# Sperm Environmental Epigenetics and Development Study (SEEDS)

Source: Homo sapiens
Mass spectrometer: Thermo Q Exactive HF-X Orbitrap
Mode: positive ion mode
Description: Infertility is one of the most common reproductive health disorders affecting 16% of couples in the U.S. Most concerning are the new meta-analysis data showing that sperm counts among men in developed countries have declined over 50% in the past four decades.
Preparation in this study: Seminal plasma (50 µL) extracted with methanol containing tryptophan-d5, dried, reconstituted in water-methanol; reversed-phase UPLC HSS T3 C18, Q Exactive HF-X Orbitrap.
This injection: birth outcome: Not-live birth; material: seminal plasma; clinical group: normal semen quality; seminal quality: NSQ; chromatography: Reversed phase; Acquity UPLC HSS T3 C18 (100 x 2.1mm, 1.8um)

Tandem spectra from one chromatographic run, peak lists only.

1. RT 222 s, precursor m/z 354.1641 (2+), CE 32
[
1) [410.1659,15]
2) [392.1547,21]
3) [341.1438,15]
4) [240.0995,40]
5) [163.0714,100]
6) [129.0653,32]
7) [84.0446,23]
8) [76.0394,27]
9) [72.0809,48]
10) [60.0446,96]
]

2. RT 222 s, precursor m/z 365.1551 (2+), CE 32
[
1) [472.1999,83]
2) [371.1525,100]
3) [240.0972,99]
4) [185.0538,46]
5) [163.0712,90]
6) [129.0661,84]
7) [102.0549,38]
8) [84.0446,92]
9) [72.0811,39]
10) [60.0445,50]
]

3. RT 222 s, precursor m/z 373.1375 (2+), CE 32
[
1) [364.6284,42]
2) [364.1323,100]
3) [355.6237,10]
4) [342.1164,17]
5) [336.1137,16]
6) [335.6220,23]
7) [327.1103,10]
8) [313.6077,18]
9) [129.1026,9]
10) [84.0444,15]
]

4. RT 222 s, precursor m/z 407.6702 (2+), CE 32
[
1) [501.2392,22]
2) [386.2148,15]
3) [355.6383,14]
4) [157.0615,13]
5) [140.0349,14]
6) [116.0708,73]
7) [102.0555,15]
8) [88.0395,26]
9) [87.0556,15]
10) [70.0652,100]
]

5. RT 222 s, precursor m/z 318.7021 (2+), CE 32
[
1) [352.2508,23]
2) [297.2119,35]
3) [296.7072,100]
4) [265.1906,70]
5) [256.1859,28]
6) [156.0773,31]
7) [110.0718,49]
8) [97.0651,24]
9) [86.0962,73]
10) [85.0286,52]
]

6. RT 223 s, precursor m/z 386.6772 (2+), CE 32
[
1) [355.1601,20]
2) [337.1507,17]
3) [262.1393,30]
4) [240.1351,22]
5) [227.0675,24]
6) [129.1025,70]
7) [110.0718,100]
8) [84.0809,31]
9) [84.0446,20]
10) [72.0809,69]
]

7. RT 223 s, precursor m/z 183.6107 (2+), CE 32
[
1) [235.1187,72]
2) [166.0586,36]
3) [150.9656,63]
4) [137.0739,65]
5) [132.9582,43]
6) [110.0719,100]
7) [105.9352,37]
8) [104.9640,41]
9) [86.0964,84]
10) [70.0655,31]
]

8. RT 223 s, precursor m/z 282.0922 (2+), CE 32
[
1) [350.1946,7]
2) [300.0620,100]
3) [285.0121,11]
4) [284.0290,19]
5) [267.0883,26]
6) [266.0190,10]
7) [253.8822,13]
8) [136.0770,21]
9) [107.0492,8]
10) [84.0448,20]
]

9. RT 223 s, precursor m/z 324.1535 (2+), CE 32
[
1) [433.2052,63]
2) [209.0554,29]
3) [196.0604,12]
4) [187.1082,100]
5) [127.0875,12]
6) [102.0555,13]
7) [88.0394,22]
8) [84.0445,20]
9) [72.0809,26]
10) [70.0658,13]
]

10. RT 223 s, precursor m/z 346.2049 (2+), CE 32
[
1) [346.2006,100]
2) [286.1768,38]
3) [216.5702,40]
4) [199.1464,41]
5) [156.0785,38]
6) [110.0715,97]
7) [86.2710,24]
8) [84.0797,39]
9) [70.0651,35]
]

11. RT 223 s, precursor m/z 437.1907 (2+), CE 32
[
1) [437.1909,100]
2) [317.1537,15]
3) [276.1550,17]
4) [195.0853,24]
5) [136.0759,96]
6) [129.1022,14]
7) [110.0715,41]
8) [102.0553,16]
9) [84.0809,15]
10) [84.0445,40]
]

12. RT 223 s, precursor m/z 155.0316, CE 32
[
1) [141.0136,52]
2) [140.9400,18]
3) [123.0035,15]
4) [122.9286,21]
5) [113.0191,100]
6) [108.9594,24]
7) [106.9440,27]
8) [95.0083,13]
9) [93.9361,11]
10) [90.9032,26]
]

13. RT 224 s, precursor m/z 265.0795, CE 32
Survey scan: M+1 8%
[
1) [265.0765,100]
2) [205.0030,8]
3) [149.0327,69]
4) [98.9751,9]
5) [84.9604,12]
]

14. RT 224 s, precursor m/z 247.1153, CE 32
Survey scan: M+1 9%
[
1) [247.1165,100]
2) [219.0151,8]
3) [216.2201,6]
4) [184.9106,6]
5) [158.9960,7]
6) [158.9275,7]
7) [133.0168,8]
8) [118.0873,7]
9) [85.0273,6]
10) [84.0447,6]
]

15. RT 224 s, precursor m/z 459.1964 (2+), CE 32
[
1) [661.3120,32]
2) [262.1402,50]
3) [229.0815,74]
4) [185.0930,65]
5) [129.1023,100]
6) [102.0550,36]
7) [101.0707,29]
8) [84.0812,51]
9) [84.0440,40]
10) [72.0810,27]
]

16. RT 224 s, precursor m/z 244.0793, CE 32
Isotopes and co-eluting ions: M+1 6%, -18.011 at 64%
[
1) [244.0753,100]
2) [230.0000,15]
3) [229.9286,20]
4) [226.0663,9]
5) [185.9115,14]
6) [181.9170,11]
7) [135.9049,10]
8) [111.9578,9]
9) [103.8525,9]
]

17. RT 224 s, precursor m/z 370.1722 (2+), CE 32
[
1) [455.5810,19]
2) [455.2575,19]
3) [348.1801,29]
4) [156.0768,36]
5) [147.1164,31]
6) [135.1175,15]
7) [129.1035,26]
8) [110.0710,100]
9) [86.0967,56]
10) [84.0800,27]
]

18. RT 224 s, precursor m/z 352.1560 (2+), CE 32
[
1) [330.6620,24]
2) [330.1579,79]
3) [136.0756,59]
4) [129.1021,43]
5) [110.0716,100]
6) [102.0549,29]
7) [86.0964,32]
8) [84.0806,51]
9) [84.0441,43]
10) [70.0650,46]
]

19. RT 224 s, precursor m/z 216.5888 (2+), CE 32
[
1) [207.0175,65]
2) [203.0167,46]
3) [202.9647,100]
4) [189.0067,44]
5) [186.9686,58]
6) [185.0064,24]
7) [174.9321,33]
8) [84.9601,29]
9) [74.9756,31]
10) [56.9649,58]
]

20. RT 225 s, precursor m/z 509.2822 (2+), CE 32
[
1) [760.4200,10]
2) [548.2689,11]
3) [509.2826,45]
4) [500.7774,11]
5) [500.2778,23]
6) [419.2250,10]
7) [240.1343,28]
8) [186.1237,16]
9) [129.1024,100]
10) [84.0809,26]
]

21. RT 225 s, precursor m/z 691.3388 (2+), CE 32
[
1) [691.3405,100]
2) [682.3307,5]
3) [646.8216,7]
4) [635.2971,6]
5) [634.7964,18]
6) [218.1501,7]
7) [216.0988,5]
8) [157.0975,5]
9) [129.1022,9]
10) [110.0714,11]
]

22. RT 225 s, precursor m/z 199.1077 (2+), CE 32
[
1) [199.1087,100]
2) [184.9692,73]
3) [181.0970,44]
4) [168.9744,28]
5) [163.0865,63]
6) [144.9980,22]
7) [135.0921,17]
8) [121.0767,27]
9) [100.0754,14]
10) [74.0967,28]
]

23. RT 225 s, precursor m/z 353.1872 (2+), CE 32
[
1) [404.2615,58]
2) [353.1872,100]
3) [295.6744,30]
4) [276.1666,40]
5) [274.1184,41]
6) [159.0919,29]
7) [143.0453,33]
8) [132.0810,36]
9) [130.0658,35]
10) [88.0394,24]
]

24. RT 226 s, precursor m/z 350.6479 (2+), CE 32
[
1) [233.1582,18]
2) [216.0647,13]
3) [154.0508,14]
4) [129.1024,27]
5) [116.0707,60]
6) [110.0718,18]
7) [106.0499,30]
8) [86.0968,14]
9) [84.0449,46]
10) [70.0652,100]
]

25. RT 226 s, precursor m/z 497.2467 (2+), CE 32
[
1) [497.2466,100]
2) [488.7353,29]
3) [405.1989,20]
4) [388.1740,18]
5) [268.1407,35]
6) [147.0766,61]
7) [130.0501,49]
8) [110.0715,34]
9) [101.0710,26]
10) [84.0445,50]
]

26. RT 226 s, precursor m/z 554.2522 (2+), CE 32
[
1) [201.1239,83]
2) [186.0780,52]
3) [144.0655,67]
4) [138.0545,69]
5) [129.1033,45]
6) [126.0550,78]
7) [112.1127,44]
8) [110.0712,100]
9) [86.0967,48]
10) [84.0807,63]
]

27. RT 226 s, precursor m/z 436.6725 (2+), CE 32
[
1) [355.1236,29]
2) [260.1250,38]
3) [227.0651,38]
4) [199.0715,20]
5) [185.0925,23]
6) [181.0608,30]
7) [163.0710,25]
8) [101.0712,34]
9) [84.0443,41]
10) [70.0652,100]
]

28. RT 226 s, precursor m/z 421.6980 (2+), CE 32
[
1) [612.3000,49]
2) [231.0983,48]
3) [203.1027,100]
4) [168.0659,20]
5) [140.0708,35]
6) [129.1024,60]
7) [120.0810,62]
8) [106.0500,62]
9) [84.0808,38]
10) [74.0601,60]
]

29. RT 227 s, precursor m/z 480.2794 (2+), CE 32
[
1) [702.4135,10]
2) [589.3323,12]
3) [490.2610,18]
4) [480.2818,30]
5) [471.2733,17]
6) [240.1344,29]
7) [186.1238,17]
8) [129.1024,100]
9) [110.0715,22]
10) [84.0809,28]
]

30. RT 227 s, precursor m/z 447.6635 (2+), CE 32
[
1) [540.2005,88]
2) [369.1396,67]
3) [282.1082,43]
4) [227.0661,61]
5) [185.0544,47]
6) [181.0607,54]
7) [110.0718,43]
8) [101.0709,66]
9) [84.0445,77]
10) [70.0651,100]
]

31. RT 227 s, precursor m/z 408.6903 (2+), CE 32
[
1) [408.6907,47]
2) [328.1132,35]
3) [271.0924,40]
4) [243.0978,38]
5) [240.1337,29]
6) [129.1023,100]
7) [128.0704,22]
8) [84.0808,40]
9) [84.0444,28]
10) [72.0808,23]
]

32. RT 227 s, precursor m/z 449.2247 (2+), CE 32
[
1) [742.3725,6]
2) [669.3251,6]
3) [449.2253,100]
4) [335.1706,12]
5) [229.1175,10]
6) [201.1236,13]
7) [183.1140,5]
8) [156.0769,31]
9) [110.0714,36]
10) [72.0809,50]
]

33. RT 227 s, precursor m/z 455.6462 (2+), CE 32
[
1) [455.6461,100]
2) [447.1311,8]
3) [446.6432,8]
4) [437.1001,6]
5) [427.1328,13]
6) [418.1300,6]
7) [342.6170,11]
8) [110.0710,8]
9) [84.0449,12]
10) [70.0653,9]
]

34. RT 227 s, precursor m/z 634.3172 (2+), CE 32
[
1) [634.3168,100]
2) [625.8085,9]
3) [556.2816,6]
4) [419.2234,7]
5) [234.1104,8]
6) [195.0871,8]
7) [147.0772,7]
8) [129.1021,32]
9) [110.0714,17]
10) [102.0554,8]
]

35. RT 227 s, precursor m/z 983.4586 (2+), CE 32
[
1) [983.4447,100]
2) [974.9399,3]
3) [877.3794,4]
4) [876.8819,14]
5) [876.3835,19]
6) [814.8635,3]
7) [758.3526,3]
8) [428.1769,5]
9) [195.0870,4]
10) [187.1440,15]
]

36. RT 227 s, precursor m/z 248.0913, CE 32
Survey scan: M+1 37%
[
1) [248.0906,18]
2) [231.0651,6]
3) [220.0964,3]
4) [202.0862,100]
5) [200.0700,4]
6) [165.0546,16]
7) [147.0440,8]
8) [136.0756,3]
9) [123.0441,16]
10) [119.0492,8]
]

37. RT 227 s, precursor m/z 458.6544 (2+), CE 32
[
1) [894.2945,23]
2) [644.2198,16]
3) [458.6536,100]
4) [229.0791,21]
5) [165.5689,17]
6) [129.1029,53]
7) [110.0709,28]
8) [84.0808,43]
9) [84.0443,32]
10) [70.0648,31]
]

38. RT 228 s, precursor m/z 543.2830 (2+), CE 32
[
1) [849.4243,23]
2) [543.2864,100]
3) [493.7466,27]
4) [237.1337,64]
5) [220.1075,21]
6) [209.1396,22]
7) [166.0611,48]
8) [129.1024,42]
9) [110.0714,89]
10) [84.0806,25]
]

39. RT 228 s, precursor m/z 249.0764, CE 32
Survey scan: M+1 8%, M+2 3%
[
1) [249.0764,100]
2) [231.0656,5]
3) [62.2646,1]
]

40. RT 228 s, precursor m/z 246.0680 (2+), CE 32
[
1) [265.0414,85]
2) [228.5586,19]
3) [228.0574,85]
4) [219.5529,26]
5) [219.0522,100]
6) [198.0289,25]
7) [191.0736,50]
8) [142.0297,16]
9) [133.0248,25]
10) [71.0493,23]
]

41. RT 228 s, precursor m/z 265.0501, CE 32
[
1) [247.0307,84]
2) [232.0079,12]
3) [213.0094,8]
4) [209.0145,6]
5) [202.0863,19]
6) [194.9997,52]
7) [191.0043,10]
8) [176.9891,100]
9) [158.9785,78]
10) [145.0166,5]
]

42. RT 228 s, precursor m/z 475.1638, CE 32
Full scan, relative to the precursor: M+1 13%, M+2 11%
[
1) [457.1017,2]
2) [439.0955,3]
3) [249.0764,100]
4) [231.0643,2]
5) [129.1026,3]
6) [110.0713,7]
7) [84.0810,3]
8) [84.0447,2]
9) [70.0656,2]
]

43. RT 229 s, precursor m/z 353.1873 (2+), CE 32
[
1) [404.2608,50]
2) [353.1864,100]
3) [295.6720,28]
4) [276.1650,38]
5) [274.1180,38]
6) [159.0922,26]
7) [143.0455,22]
8) [132.0813,26]
9) [130.0651,28]
10) [84.0808,22]
]

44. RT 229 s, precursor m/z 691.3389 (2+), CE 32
[
1) [691.3399,100]
2) [682.8354,4]
3) [682.3292,8]
4) [646.8188,5]
5) [635.3014,6]
6) [634.8006,14]
7) [216.0985,5]
8) [211.1433,7]
9) [129.1022,12]
10) [110.0718,19]
]

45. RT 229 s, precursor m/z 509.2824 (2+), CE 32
[
1) [209.1393,15]
2) [187.1454,19]
3) [182.0790,12]
4) [165.0548,11]
5) [136.0743,20]
6) [129.1030,38]
7) [110.0715,100]
8) [101.0708,12]
9) [84.0811,19]
10) [84.0445,21]
]

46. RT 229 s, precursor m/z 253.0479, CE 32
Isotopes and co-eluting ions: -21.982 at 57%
[
1) [253.0459,100]
2) [247.0225,13]
3) [238.9659,4]
4) [238.0225,3]
5) [229.0123,17]
6) [210.9350,5]
7) [199.0019,12]
8) [168.9239,4]
9) [164.9955,12]
10) [120.0796,4]
]

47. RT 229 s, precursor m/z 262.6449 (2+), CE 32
[
1) [251.1507,8]
2) [245.0830,18]
3) [231.0662,100]
4) [213.0552,10]
5) [187.1070,9]
6) [173.1298,8]
7) [129.1015,9]
8) [84.0803,8]
9) [72.0808,9]
10) [65.7686,8]
]

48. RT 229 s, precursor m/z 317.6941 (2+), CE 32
[
1) [350.2339,16]
2) [317.6941,100]
3) [295.1839,15]
4) [286.1783,33]
5) [272.1811,13]
6) [264.1835,13]
7) [255.1786,11]
8) [130.0868,11]
9) [110.0713,14]
10) [84.0809,44]
]

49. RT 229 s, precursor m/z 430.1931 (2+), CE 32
[
1) [373.1725,21]
2) [262.1387,34]
3) [240.1356,28]
4) [154.0493,34]
5) [134.0448,16]
6) [129.1023,100]
7) [110.0723,39]
8) [84.0808,41]
9) [84.0443,44]
10) [72.0807,17]
]

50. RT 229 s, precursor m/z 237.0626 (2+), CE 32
[
1) [265.0407,15]
2) [228.0578,26]
3) [223.0638,100]
4) [222.9791,16]
5) [219.0524,30]
6) [207.0712,24]
7) [207.0251,11]
8) [204.9644,10]
9) [198.0287,9]
10) [73.0467,10]
]

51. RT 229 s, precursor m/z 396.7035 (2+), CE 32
[
1) [491.2921,38]
2) [396.7033,100]
3) [339.1901,21]
4) [274.1189,35]
5) [159.0918,18]
6) [143.0451,25]
7) [132.0811,26]
8) [130.0655,23]
9) [129.1022,17]
10) [88.0394,14]
]

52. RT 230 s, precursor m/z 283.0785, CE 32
[
1) [269.0622,26]
2) [265.0439,100]
3) [258.9778,94]
4) [251.0527,19]
5) [247.0311,21]
6) [240.9672,76]
7) [194.9998,14]
8) [176.9888,22]
9) [170.9251,30]
10) [158.9784,17]
]

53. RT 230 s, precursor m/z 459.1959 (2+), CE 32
[
1) [396.2790,50]
2) [262.1401,32]
3) [229.0825,47]
4) [213.0880,28]
5) [185.0924,51]
6) [129.1025,100]
7) [110.0708,90]
8) [102.0553,38]
9) [84.0805,61]
10) [84.0444,51]
]

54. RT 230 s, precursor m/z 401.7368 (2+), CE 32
[
1) [545.3311,15]
2) [401.7387,27]
3) [393.2327,20]
4) [392.7317,73]
5) [315.1668,19]
6) [240.1349,25]
7) [204.1347,39]
8) [129.1024,100]
9) [110.0715,19]
10) [84.0808,49]
]

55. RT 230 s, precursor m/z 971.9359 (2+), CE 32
[
1) [1405.6104,4]
2) [1290.6237,5]
3) [971.9232,100]
4) [963.4144,5]
5) [962.9162,7]
6) [538.2261,4]
7) [352.1614,4]
8) [237.1343,8]
9) [209.1398,14]
10) [164.1184,6]
]

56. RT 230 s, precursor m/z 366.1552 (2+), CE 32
[
1) [378.1740,16]
2) [362.1753,12]
3) [164.0820,24]
4) [140.0684,100]
5) [136.0877,26]
6) [110.0713,46]
7) [95.0605,11]
8) [88.0399,12]
9) [84.0814,17]
10) [84.0449,11]
]

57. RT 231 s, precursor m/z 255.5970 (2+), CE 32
[
1) [272.0442,81]
2) [257.1610,61]
3) [255.5960,43]
4) [254.0331,23]
5) [240.1344,25]
6) [192.0528,54]
7) [174.0181,41]
8) [129.1022,100]
9) [84.0808,24]
10) [72.0808,47]
]

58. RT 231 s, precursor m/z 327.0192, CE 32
[
1) [299.0267,3]
2) [281.0132,47]
3) [263.0038,5]
4) [238.9680,5]
5) [208.9570,2]
6) [195.1064,100]
7) [194.1038,80]
8) [168.9257,2]
9) [110.0719,4]
10) [98.9847,3]
]

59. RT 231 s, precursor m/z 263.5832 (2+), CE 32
[
1) [245.0788,19]
2) [232.0665,16]
3) [231.0660,100]
4) [213.0554,8]
5) [72.0809,15]
6) [65.7767,6]
7) [65.7681,9]
]

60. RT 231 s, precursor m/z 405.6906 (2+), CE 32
[
1) [405.6909,100]
2) [396.6861,6]
3) [335.6684,12]
4) [335.1702,33]
5) [241.1273,6]
6) [213.1233,18]
7) [156.0767,44]
8) [110.0715,84]
9) [86.0961,7]
10) [70.0650,7]
]
